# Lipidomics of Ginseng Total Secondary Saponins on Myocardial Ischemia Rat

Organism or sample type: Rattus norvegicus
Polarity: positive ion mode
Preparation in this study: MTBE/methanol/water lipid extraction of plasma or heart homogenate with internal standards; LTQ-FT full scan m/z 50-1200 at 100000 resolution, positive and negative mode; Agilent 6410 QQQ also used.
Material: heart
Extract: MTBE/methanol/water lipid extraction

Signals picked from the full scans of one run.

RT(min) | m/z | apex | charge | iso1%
14.26 | 760.585 | 9.1e3 | - | -
14.28 | 768.553 | 1.8e4 | - | -
14.31 | 782.569 | 1.6e4 | - | -
14.31 | 533.527 | 1.4e4 | - | -
14.31 | 696.537 | 1.1e4 | - | -
14.32 | 719.540 | 1.3e4 | - | -
14.32 | 744.553 | 1.1e4 | - | -
14.32 | 766.558 | 9.0e3 | - | -
14.40 | 604.602 | 1.1e4 | - | -
14.40 | 803.542 | 9.7e3 | - | -
14.42 | 718.537 | 3.7e4 | - | -
14.42 | 630.618 | 2.1e4 | 1 | 48
14.42 | 403.233 | 1.7e4 | - | -
14.42 | 816.706 | 1.1e4 | - | -
14.43 | 678.675 | 1.2e4 | - | -
14.45 | 894.754 | 4.1e4 | 1 | 66
14.45 | 425.215 | 1.5e4 | - | -
14.45 | 794.602 | 1.2e4 | - | -
14.45 | 758.569 | 9.1e3 | - | -
14.46 | 964.900 | 4.0e4 | 1 | 73
14.46 | 441.189 | 9.9e3 | - | -
14.50 | 944.770 | 1.3e4 | - | -
14.53 | 783.571 | 1.0e4 | - | -
14.54 | 882.524 | 9.3e3 | - | -
14.62 | 880.717 | 1.2e6 | 1 | 62
14.62 | 885.673 | 1.1e5 | 1 | 82
14.62 | 863.691 | 8.2e4 | 1 | 66
14.62 | 901.646 | 7.7e4 | 1 | 54
14.62 | 440.358 | 3.2e4 | 2 | 55
14.62 | 908.748 | 3.1e4 | 1 | 76
14.63 | 931.728 | 4.1e4 | 1 | 47
14.65 | 880.760 | 1.1e4 | 1 | 48
14.65 | 881.794 | 8.4e3 | - | -
14.68 | 880.656 | 1.1e4 | - | -
14.76 | 920.770 | 7.6e4 | 1 | 52
14.76 | 758.569 | 1.2e4 | - | -
14.77 | 844.738 | 1.3e5 | 1 | 59
14.77 | 818.723 | 5.5e4 | 1 | 56
14.77 | 792.707 | 4.2e4 | 1 | 44
14.77 | 946.785 | 3.9e4 | 1 | 52
14.79 | 849.692 | 1.1e4 | - | -
14.80 | 901.725 | 3.5e4 | 1 | 72
14.82 | 917.699 | 3.5e4 | 1 | 58
14.82 | 865.669 | 1.3e4 | - | -
14.83 | 896.769 | 4.8e5 | 1 | 57
14.83 | 870.754 | 2.4e5 | 1 | 64
14.83 | 892.687 | 1.7e4 | - | -
14.83 | 696.537 | 1.2e4 | - | -
14.85 | 875.709 | 2.0e4 | 1 | 84
14.88 | 893.772 | 6.5e4 | 1 | 48
14.90 | 898.726 | 8.7e3 | - | -
14.94 | 632.634 | 1.3e4 | - | -
14.99 | 948.801 | 3.7e4 | - | -
15.00 | 782.569 | 2.0e4 | - | -
15.02 | 972.800 | 1.4e4 | - | -
15.03 | 858.753 | 3.2e4 | 1 | 47
15.03 | 810.600 | 3.1e4 | 1 | 49
15.06 | 780.706 | 1.5e4 | - | -
15.08 | 922.785 | 1.1e5 | 1 | 68
15.08 | 786.600 | 2.6e4 | 1 | 48
15.08 | 884.769 | 1.8e4 | - | -
15.08 | 943.714 | 1.6e4 | - | -
15.10 | 815.580 | 9.2e3 | - | -
15.11 | 806.722 | 1.3e4 | - | -
15.13 | 758.569 | 1.4e4 | - | -
15.19 | 696.537 | 1.3e4 | - | -
15.22 | 820.738 | 1.6e5 | 1 | 46
15.22 | 949.804 | 2.8e4 | - | -
15.22 | 867.683 | 2.4e4 | - | -
15.22 | 810.625 | 1.3e4 | - | -
15.23 | 877.725 | 7.7e4 | - | -
15.23 | 851.709 | 3.1e4 | 1 | 59
15.23 | 794.723 | 2.7e4 | - | -
15.25 | 872.769 | 8.8e5 | 1 | 59
15.25 | 846.754 | 3.7e5 | 1 | 54
15.25 | 893.699 | 5.6e4 | - | -
15.25 | 768.706 | 1.4e4 | - | -
15.30 | 449.392 | 1.5e4 | - | -
15.31 | 898.785 | 6.7e5 | 1 | 62
15.31 | 894.702 | 3.5e4 | - | -
15.33 | 919.714 | 5.2e4 | 1 | 56
15.33 | 903.740 | 5.0e4 | 1 | 75
15.33 | 878.728 | 3.9e4 | - | -
15.42 | 810.600 | 1.9e4 | - | -
15.42 | 786.600 | 1.5e4 | - | -
15.42 | 718.537 | 1.3e4 | - | -
15.43 | 950.817 | 4.1e4 | 1 | 74
15.43 | 906.258 | 1.6e4 | - | -
15.49 | 782.722 | 1.2e4 | - | -
15.51 | 834.753 | 2.5e4 | 1 | 47
15.53 | 860.769 | 4.6e4 | 1 | 49
15.53 | 886.785 | 3.3e4 | 1 | 67
15.53 | 782.569 | 9.4e3 | - | -
15.54 | 926.806 | 1.9e4 | - | -
15.56 | 924.801 | 8.3e4 | - | -
15.59 | 935.820 | 5.4e4 | 1 | 64
15.60 | 925.804 | 6.3e4 | - | -
15.60 | 808.738 | 1.9e4 | - | -
15.60 | 940.775 | 1.5e4 | - | -
15.60 | 927.661 | 8.2e3 | - | -
